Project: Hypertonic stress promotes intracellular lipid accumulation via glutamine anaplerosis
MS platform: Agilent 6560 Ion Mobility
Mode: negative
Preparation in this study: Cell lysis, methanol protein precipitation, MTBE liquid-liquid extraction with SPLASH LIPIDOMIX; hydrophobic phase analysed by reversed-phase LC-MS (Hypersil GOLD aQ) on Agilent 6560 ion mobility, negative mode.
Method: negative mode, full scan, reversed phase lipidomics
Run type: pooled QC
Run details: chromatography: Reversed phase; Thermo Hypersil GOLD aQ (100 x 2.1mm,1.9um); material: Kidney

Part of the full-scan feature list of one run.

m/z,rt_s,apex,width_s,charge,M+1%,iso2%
551.298,670,1.3e4,7,-,-,-
475.289,670,1.3e4,13,-,-,-
575.347,670,1.3e4,6,-,-,-
341.232,670,1.3e4,10,-,-,-
425.326,670,1.3e4,9,-,-,-
355.284,670,1.2e4,10,-,-,-
519.279,670,1.2e4,7,-,-,-
659.341,670,1.2e4,8,-,-,-
641.345,670,1.2e4,8,-,-,-
285.206,670,1.2e4,14,-,-,-
199.006,670,1.2e4,10,-,-,-
655.341,670,1.2e4,5,-,-,-
329.160,670,1.2e4,12,-,-,-
169.086,670,1.2e4,6,-,-,-
673.348,670,1.2e4,7,-,-,-
849.687,670,1.2e4,8,-,-,-
649.353,670,1.2e4,6,-,-,-
559.280,670,1.2e4,8,-,-,-
689.355,670,1.2e4,6,-,-,-
729.385,670,1.2e4,7,-,-,-
583.314,670,1.2e4,7,-,-,-
501.268,670,1.1e4,6,-,-,-
791.649,670,1.1e4,8,-,-,-
605.297,670,1.1e4,6,-,-,-
733.621,670,1.1e4,6,-,-,-
489.307,670,1.1e4,7,-,-,-
529.255,670,1.1e4,5,-,-,-
667.359,670,1.1e4,4,-,-,-
699.378,670,1.1e4,4,-,-,-
433.242,670,1.1e4,9,-,-,-
781.628,670,1.1e4,6,-,-,-
487.287,670,1.1e4,8,-,-,-
681.372,670,1.1e4,5,-,-,-
643.336,670,1.1e4,8,-,-,-
581.545,670,1.1e4,9,-,-,-
574.278,670,1.1e4,5,-,-,-
703.360,670,1.0e4,5,-,-,-
644.322,670,1.0e4,4,-,-,-
457.278,670,1.0e4,8,-,-,-
417.211,670,9.8e3,10,-,-,-
271.191,670,9.8e3,10,-,-,-
515.282,670,9.7e3,7,-,-,-
505.298,670,9.6e3,7,-,-,-
612.308,670,9.3e3,7,-,-,-
411.310,670,8.8e3,6,-,-,-
758.526,671,2.2e4,9,-,-,-
511.324,671,2.2e4,6,-,-,-
127.040,671,2.1e4,10,-,-,-
788.534,671,2.1e4,10,1,68,-
768.554,671,1.9e4,7,-,-,-
709.593,671,1.9e4,12,-,-,-
707.602,671,1.8e4,9,-,-,-
129.055,671,1.8e4,8,-,-,-
215.092,671,1.8e4,10,-,-,-
605.549,671,1.7e4,10,-,-,-
547.311,671,1.7e4,10,-,-,-
765.625,671,1.6e4,9,1,66,89
723.613,671,1.5e4,10,-,-,-
481.425,671,1.5e4,12,-,-,-
545.280,671,1.5e4,9,-,-,-
431.227,671,1.5e4,12,-,-,-
810.554,671,1.5e4,8,-,-,-
487.250,671,1.4e4,10,-,-,-
521.493,671,1.4e4,15,-,-,-
809.522,671,1.4e4,6,-,-,-
605.351,671,1.4e4,6,-,-,-
527.270,671,1.3e4,7,-,-,-
579.497,671,1.3e4,10,-,-,-
777.658,671,1.3e4,5,-,-,-
591.290,671,1.3e4,8,-,-,-
687.345,671,1.3e4,7,-,-,-
619.316,671,1.3e4,8,-,-,-
547.265,671,1.3e4,5,-,-,-
549.324,671,1.3e4,7,-,-,-
567.292,671,1.3e4,5,-,-,-
575.288,671,1.2e4,8,-,-,-
725.587,671,1.2e4,7,-,-,-
865.697,671,1.2e4,8,-,-,-
503.245,671,1.2e4,8,-,-,-
661.346,671,1.2e4,6,-,-,-
589.282,671,1.2e4,8,-,-,-
579.293,671,1.2e4,5,-,-,-
721.369,671,1.2e4,5,-,-,-
645.325,671,1.2e4,8,-,-,-
517.262,671,1.2e4,8,-,-,-
591.337,671,1.2e4,7,-,-,-
533.294,671,1.2e4,9,-,-,-
589.318,671,1.2e4,6,-,-,-
339.199,671,1.2e4,7,-,-,-
639.342,671,1.2e4,6,-,-,-
317.159,671,1.2e4,19,-,-,-
663.333,671,1.2e4,8,-,-,-
143.071,671,1.2e4,6,-,-,-
299.222,671,1.2e4,9,-,-,-
615.314,671,1.2e4,7,-,-,-
623.337,671,1.2e4,6,-,-,-
657.348,671,1.2e4,7,-,-,-
517.298,671,1.1e4,8,-,-,-
597.311,671,1.1e4,4,-,-,-
783.627,671,1.1e4,6,-,-,-
533.256,671,1.1e4,7,-,-,-
557.268,671,1.1e4,6,-,-,-
739.640,671,1.1e4,7,-,-,-
493.262,671,1.1e4,5,-,-,-
521.256,671,1.1e4,6,-,-,-
541.278,671,1.1e4,6,-,-,-
485.253,671,1.1e4,6,-,-,-
287.116,671,1.1e4,12,-,-,-
825.662,671,1.1e4,7,-,-,-
629.322,671,1.1e4,7,-,-,-
473.232,671,1.1e4,9,-,-,-
715.383,671,1.1e4,6,-,-,-
731.385,671,1.1e4,8,-,-,-
685.362,671,1.1e4,7,-,-,-
299.150,671,1.1e4,7,-,-,-
567.336,671,1.1e4,5,-,-,-
201.077,671,1.1e4,5,-,-,-
569.305,671,1.0e4,7,-,-,-
653.333,671,1.0e4,6,-,-,-
341.185,671,1.0e4,7,-,-,-
763.396,671,1.0e4,5,-,-,-
828.575,671,1.0e4,6,-,-,-
535.312,671,1.0e4,8,-,-,-
465.233,671,1.0e4,6,-,-,-
907.717,671,1.0e4,5,-,-,-
789.416,671,1.0e4,6,-,-,-
355.247,671,1.0e4,8,-,-,-
327.253,671,9.8e3,8,-,-,-
327.217,671,9.8e3,7,-,-,-
539.498,671,9.7e3,8,-,-,-
630.310,671,9.6e3,6,-,-,-
411.347,671,8.6e3,8,-,-,-
719.617,672,2.1e4,9,1,53,106
593.513,672,2.1e4,11,-,-,-
749.627,672,1.9e4,11,1,54,106
459.228,672,1.8e4,13,-,-,-
871.544,672,1.8e4,7,-,-,-
691.585,672,1.7e4,10,-,-,-
649.574,672,1.6e4,10,-,-,-
807.662,672,1.6e4,10,-,-,-
695.579,672,1.6e4,8,-,-,-
187.061,672,1.4e4,7,-,-,-
387.201,672,1.4e4,11,-,-,-
445.243,672,1.4e4,10,-,-,-
447.221,672,1.4e4,10,-,-,-
723.643,672,1.4e4,9,-,-,-
790.517,672,1.4e4,8,-,-,-
523.271,672,1.3e4,6,-,-,-
835.682,672,1.3e4,6,-,-,-
529.299,672,1.2e4,5,-,-,-
345.155,672,1.2e4,10,-,-,-
649.607,672,1.2e4,8,-,-,-
503.284,672,1.2e4,10,-,-,-
661.572,672,1.2e4,7,-,-,-
851.690,672,1.2e4,5,-,-,-
763.628,672,1.2e4,7,-,-,-
449.237,672,1.2e4,7,-,-,-
176.998,672,1.1e4,123,-,-,-
567.460,672,1.1e4,9,-,-,-
633.322,672,1.1e4,7,-,-,-
539.466,672,1.1e4,10,-,-,-
429.210,672,1.1e4,9,-,-,-
705.599,672,1.1e4,7,-,-,-
782.616,672,1.1e4,6,-,-,-
515.246,672,1.1e4,7,-,-,-
477.269,672,1.1e4,7,-,-,-
439.377,672,1.1e4,9,-,-,-
563.502,672,1.0e4,5,-,-,-
257.103,672,1.0e4,4,-,-,-
445.206,672,1.0e4,4,-,-,-
471.258,672,1.0e4,7,-,-,-
429.247,672,9.9e3,8,-,-,-
369.300,672,9.9e3,9,-,-,-
879.696,672,9.8e3,6,-,-,-
684.349,672,9.6e3,7,-,-,-
231.087,673,2.2e4,12,-,-,-
144.992,673,2.2e4,50,-,-,-
637.558,673,2.1e4,12,-,-,-
665.564,673,1.9e4,12,-,-,-
679.618,673,1.6e4,10,-,-,-
918.546,673,1.5e4,9,1,64,-
553.483,673,1.4e4,12,-,-,-
273.134,673,1.2e4,43,-,-,-
553.445,673,9.7e3,10,-,-,-
273.098,674,1.1e4,10,-,-,-
734.477,675,1.5e4,7,-,-,-
129.019,676,1.5e4,5,-,-,-
909.058,676,7.8e3,48,-,-,-
873.052,677,8.8e3,63,-,-,-
694.430,677,7.7e3,5,-,-,-
905.055,677,7.7e3,67,-,-,-
664.418,678,1.1e4,7,-,-,-
747.043,678,1.1e4,23,-,-,-
675.036,678,1.0e4,67,-,-,-
443.015,678,9.9e3,65,-,-,-
209.003,678,9.8e3,25,-,-,-
767.045,678,9.0e3,67,-,-,-
233.003,678,7.9e3,7,-,-,-
204.991,679,1.3e4,62,-,-,-
431.011,679,1.1e4,13,-,-,-
